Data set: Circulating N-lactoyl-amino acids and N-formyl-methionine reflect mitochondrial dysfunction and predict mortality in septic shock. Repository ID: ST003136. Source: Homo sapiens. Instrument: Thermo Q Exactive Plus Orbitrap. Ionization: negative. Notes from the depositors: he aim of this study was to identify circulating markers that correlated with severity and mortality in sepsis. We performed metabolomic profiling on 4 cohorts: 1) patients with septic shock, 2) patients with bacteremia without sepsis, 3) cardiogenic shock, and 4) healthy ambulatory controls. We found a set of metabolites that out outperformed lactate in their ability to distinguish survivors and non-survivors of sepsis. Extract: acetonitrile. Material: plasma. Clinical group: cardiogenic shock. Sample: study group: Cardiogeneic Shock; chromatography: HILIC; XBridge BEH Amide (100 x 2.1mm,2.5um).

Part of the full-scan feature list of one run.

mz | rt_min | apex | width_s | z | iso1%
265.144 | 2.61 | 2.5e5 | 12 | 1 | 16
293.176 | 2.61 | 2.3e5 | 19 | 1 | 23
204.971 | 2.61 | 2.1e5 | 19 | - | -
134.973 | 2.61 | 1.6e5 | 12 | - | -
473.145 | 2.61 | 1.5e5 | 12 | - | -
157.051 | 2.61 | 1.2e5 | 16 | - | -
288.620 | 2.61 | 1.2e5 | 11 | 2 | 34
158.950 | 2.61 | 1.2e5 | 11 | - | -
368.081 | 2.61 | 1.0e5 | 11 | - | -
499.292 | 2.61 | 1.0e5 | 16 | - | -
115.944 | 2.61 | 1.0e5 | 11 | - | -
114.934 | 2.61 | 9.5e4 | 19 | - | -
187.055 | 2.61 | 8.6e4 | 10 | - | -
90.015 | 2.61 | 7.4e4 | 12 | - | -
166.051 | 2.61 | 7.1e4 | 15 | - | -
223.020 | 2.61 | 7.0e4 | 10 | - | -
122.976 | 2.61 | 6.6e4 | 25 | - | -
201.113 | 2.61 | 6.5e4 | 12 | - | -
214.145 | 2.61 | 6.3e4 | 11 | - | -
185.082 | 2.61 | 6.2e4 | 12 | - | -
245.093 | 2.61 | 6.1e4 | 10 | - | -
187.061 | 2.61 | 6.1e4 | 17 | - | -
100.988 | 2.61 | 5.8e4 | 17 | - | -
216.124 | 2.61 | 5.7e4 | 14 | - | -
151.024 | 2.61 | 5.7e4 | 12 | - | -
656.273 | 2.61 | 5.4e4 | 34 | - | -
187.038 | 2.61 | 5.3e4 | 7 | - | -
136.991 | 2.61 | 5.1e4 | 19 | - | -
241.120 | 2.61 | 5.0e4 | 15 | - | -
154.051 | 2.61 | 4.9e4 | 11 | - | -
96.985 | 2.61 | 4.6e4 | 10 | - | -
167.108 | 2.61 | 4.6e4 | 27 | - | -
225.077 | 2.61 | 4.6e4 | 10 | - | -
168.067 | 2.61 | 4.4e4 | 7 | - | -
598.373 | 2.61 | 4.4e4 | 19 | - | -
262.955 | 2.61 | 4.3e4 | 12 | - | -
214.009 | 2.61 | 4.3e4 | 14 | - | -
512.079 | 2.61 | 3.9e4 | 15 | - | -
79.957 | 2.61 | 3.9e4 | 10 | - | -
142.996 | 2.61 | 3.6e4 | 21 | - | -
214.109 | 2.61 | 3.5e4 | 19 | - | -
172.062 | 2.61 | 3.1e4 | 9 | - | -
159.030 | 2.61 | 3.1e4 | 7 | - | -
164.035 | 2.61 | 3.0e4 | 15 | - | -
310.935 | 2.61 | 3.0e4 | 14 | - | -
96.960 | 2.61 | 2.9e4 | 12 | - | -
131.035 | 2.63 | 3.5e5 | 18 | - | -
230.049 | 2.63 | 2.3e5 | 11 | - | -
570.341 | 2.63 | 2.0e5 | 33 | 1 | 30
188.939 | 2.63 | 1.3e5 | 18 | - | -
100.986 | 2.63 | 1.0e5 | 24 | - | -
164.978 | 2.63 | 1.0e5 | 20 | - | -
112.004 | 2.63 | 9.8e4 | 11 | - | -
204.913 | 2.63 | 9.1e4 | 18 | - | -
102.020 | 2.63 | 8.8e4 | 16 | - | -
220.945 | 2.63 | 8.5e4 | 19 | - | -
156.955 | 2.63 | 7.9e4 | 14 | - | -
425.231 | 2.63 | 6.3e4 | 20 | - | -
161.056 | 2.63 | 5.5e4 | 11 | - | -
233.067 | 2.63 | 5.3e4 | 9 | - | -
193.035 | 2.63 | 5.1e4 | 18 | - | -
286.974 | 2.63 | 4.9e4 | 25 | - | -
121.033 | 2.63 | 4.2e4 | 15 | - | -
286.917 | 2.63 | 4.2e4 | 18 | - | -
242.104 | 2.63 | 4.1e4 | 17 | - | -
99.926 | 2.63 | 4.0e4 | 45 | - | -
194.068 | 2.63 | 3.8e4 | 10 | - | -
244.906 | 2.63 | 3.5e4 | 9 | - | -
118.041 | 2.65 | 4.7e5 | 16 | - | -
136.052 | 2.65 | 2.1e5 | 16 | - | -
180.034 | 2.65 | 1.6e5 | 12 | - | -
139.007 | 2.65 | 1.4e5 | 15 | - | -
189.113 | 2.65 | 1.2e5 | 11 | - | -
183.061 | 2.65 | 9.3e4 | 18 | - | -
173.082 | 2.65 | 9.1e4 | 14 | - | -
199.007 | 2.65 | 8.0e4 | 16 | - | -
270.943 | 2.65 | 7.4e4 | 19 | - | -
182.989 | 2.65 | 7.0e4 | 26 | - | -
99.045 | 2.65 | 6.8e4 | 34 | - | -
228.932 | 2.65 | 4.9e4 | 19 | - | -
553.326 | 2.65 | 4.6e4 | 25 | - | -
159.009 | 2.65 | 4.2e4 | 16 | - | -
114.056 | 2.65 | 4.1e4 | 28 | - | -
180.952 | 2.65 | 3.9e4 | 18 | - | -
239.023 | 2.65 | 3.7e4 | 10 | - | -
491.323 | 2.65 | 3.4e4 | 16 | - | -
323.019 | 2.65 | 3.3e4 | 11 | - | -
243.082 | 2.65 | 3.2e4 | 11 | - | -
137.987 | 2.65 | 3.1e4 | 15 | - | -
143.108 | 2.67 | 6.1e5 | 9 | - | -
245.068 | 2.67 | 4.0e5 | 11 | 1 | 9
137.036 | 2.67 | 3.9e5 | 11 | - | -
143.035 | 2.67 | 2.2e5 | 14 | - | -
197.032 | 2.67 | 2.1e5 | 11 | - | -
149.045 | 2.67 | 1.0e5 | 18 | - | -
154.062 | 2.67 | 9.9e4 | 19 | - | -
89.043 | 2.67 | 9.6e4 | 15 | - | -
260.034 | 2.67 | 5.6e4 | 11 | - | -
161.082 | 2.67 | 5.5e4 | 22 | - | -
210.932 | 2.67 | 5.3e4 | 14 | - | -
122.968 | 2.67 | 5.2e4 | 25 | - | -
208.062 | 2.67 | 5.0e4 | 17 | - | -
271.076 | 2.67 | 4.9e4 | 13 | - | -
184.098 | 2.67 | 4.6e4 | 20 | - | -
162.960 | 2.67 | 4.5e4 | 21 | - | -
116.063 | 2.67 | 4.5e4 | 14 | - | -
237.062 | 2.67 | 4.1e4 | 20 | - | -
130.957 | 2.67 | 3.8e4 | 15 | - | -
215.014 | 2.69 | 2.3e5 | 15 | - | -
165.092 | 2.69 | 2.1e5 | 25 | 1 | 18
84.009 | 2.69 | 1.8e5 | 58 | - | -
221.035 | 2.69 | 1.6e5 | 11 | - | -
164.002 | 2.69 | 1.1e5 | 19 | - | -
210.044 | 2.69 | 9.3e4 | 13 | - | -
150.031 | 2.69 | 8.0e4 | 15 | - | -
173.039 | 2.69 | 7.8e4 | 9 | - | -
194.906 | 2.69 | 7.7e4 | 33 | - | -
148.983 | 2.69 | 7.5e4 | 28 | - | -
151.993 | 2.69 | 6.5e4 | 25 | - | -
167.035 | 2.69 | 5.9e4 | 21 | - | -
151.996 | 2.69 | 5.7e4 | 21 | - | -
214.955 | 2.69 | 5.5e4 | 11 | - | -
119.068 | 2.69 | 5.5e4 | 23 | - | -
105.019 | 2.69 | 5.4e4 | 25 | - | -
216.033 | 2.69 | 5.2e4 | 10 | - | -
274.976 | 2.69 | 4.6e4 | 11 | - | -
206.968 | 2.69 | 4.1e4 | 19 | - | -
213.017 | 2.71 | 6.3e5 | 13 | - | -
219.037 | 2.71 | 5.2e5 | 11 | - | -
140.047 | 2.71 | 2.8e5 | 11 | - | -
96.970 | 2.71 | 2.7e5 | 11 | - | -
190.994 | 2.71 | 1.7e5 | 26 | - | -
208.935 | 2.71 | 1.2e5 | 13 | - | -
194.004 | 2.71 | 1.2e5 | 26 | - | -
98.967 | 2.71 | 9.5e4 | 10 | - | -
87.020 | 2.71 | 6.1e4 | 13 | - | -
265.056 | 2.71 | 5.8e4 | 13 | - | -
143.916 | 2.71 | 5.3e4 | 11 | - | -
204.978 | 2.71 | 4.6e4 | 6 | - | -
108.030 | 2.71 | 4.0e4 | 6 | - | -
268.067 | 2.71 | 3.2e4 | 15 | - | -
227.087 | 2.73 | 2.2e5 | 15 | - | -
130.011 | 2.73 | 1.4e5 | 23 | - | -
221.999 | 2.73 | 1.3e5 | 21 | - | -
218.989 | 2.73 | 1.0e5 | 20 | - | -
349.242 | 2.73 | 6.0e4 | 19 | - | -
166.027 | 2.73 | 4.6e4 | 19 | - | -
257.078 | 2.75 | 7.5e5 | 11 | 1 | 11
221.067 | 2.75 | 5.5e5 | 15 | 1 | 10
125.036 | 2.75 | 3.6e5 | 11 | - | -
197.022 | 2.75 | 3.6e5 | 10 | - | -
167.066 | 2.75 | 2.2e5 | 18 | - | -
86.970 | 2.75 | 1.4e5 | 24 | - | -
205.035 | 2.75 | 9.8e4 | 10 | - | -
133.051 | 2.75 | 9.1e4 | 28 | - | -
117.098 | 2.75 | 9.0e4 | 28 | - | -
345.094 | 2.75 | 6.7e4 | 10 | - | -
212.981 | 2.75 | 5.0e4 | 19 | - | -
205.039 | 2.75 | 4.6e4 | 8 | - | -
228.028 | 2.75 | 4.3e4 | 15 | - | -
204.051 | 2.75 | 4.1e4 | 15 | - | -
156.965 | 2.75 | 3.5e4 | 23 | - | -
209.068 | 2.75 | 3.1e4 | 14 | - | -
161.046 | 2.78 | 6.6e5 | 18 | 1 | 6
295.052 | 2.78 | 3.2e5 | 11 | 1 | 14
203.042 | 2.78 | 1.3e5 | 10 | - | -
199.019 | 2.78 | 1.1e5 | 10 | - | -
199.038 | 2.78 | 6.5e4 | 13 | - | -
310.015 | 2.78 | 4.1e4 | 14 | - | -
119.062 | 2.78 | 3.6e4 | 20 | - | -
339.081 | 2.78 | 3.1e4 | 8 | - | -
118.005 | 2.78 | 3.1e4 | 30 | - | -
170.991 | 2.78 | 3.0e4 | 14 | - | -
143.108 | 2.80 | 6.5e5 | 15 | 1 | 9
200.017 | 2.80 | 5.6e5 | 19 | 1 | 6
197.007 | 2.80 | 4.2e5 | 19 | - | -
320.074 | 2.80 | 2.6e5 | 10 | 1 | 11
128.035 | 2.80 | 2.2e5 | 26 | - | -
317.099 | 2.80 | 9.1e4 | 13 | - | -
224.041 | 2.80 | 4.9e4 | 6 | - | -
211.056 | 2.80 | 4.2e4 | 8 | - | -
234.048 | 2.80 | 4.0e4 | 14 | - | -
157.051 | 2.80 | 3.4e4 | 23 | - | -
252.072 | 2.80 | 3.0e4 | 8 | - | -
203.027 | 2.82 | 1.8e5 | 19 | - | -
152.083 | 2.82 | 9.8e4 | 11 | - | -
163.061 | 2.82 | 5.9e4 | 13 | - | -
230.064 | 2.82 | 5.7e4 | 19 | - | -
222.937 | 2.82 | 5.0e4 | 24 | - | -
313.025 | 2.82 | 3.6e4 | 13 | - | -
169.012 | 2.84 | 2.9e5 | 25 | - | -
196.048 | 2.84 | 2.7e5 | 14 | - | -
127.001 | 2.84 | 2.2e5 | 30 | - | -
172.022 | 2.84 | 2.1e5 | 25 | - | -
117.059 | 2.84 | 1.7e5 | 25 | - | -
215.990 | 2.84 | 6.4e4 | 18 | - | -
183.016 | 2.84 | 5.8e4 | 19 | - | -
259.043 | 2.84 | 5.7e4 | 10 | - | -
249.062 | 2.84 | 5.6e4 | 11 | - | -
349.091 | 2.84 | 3.5e4 | 11 | - | -
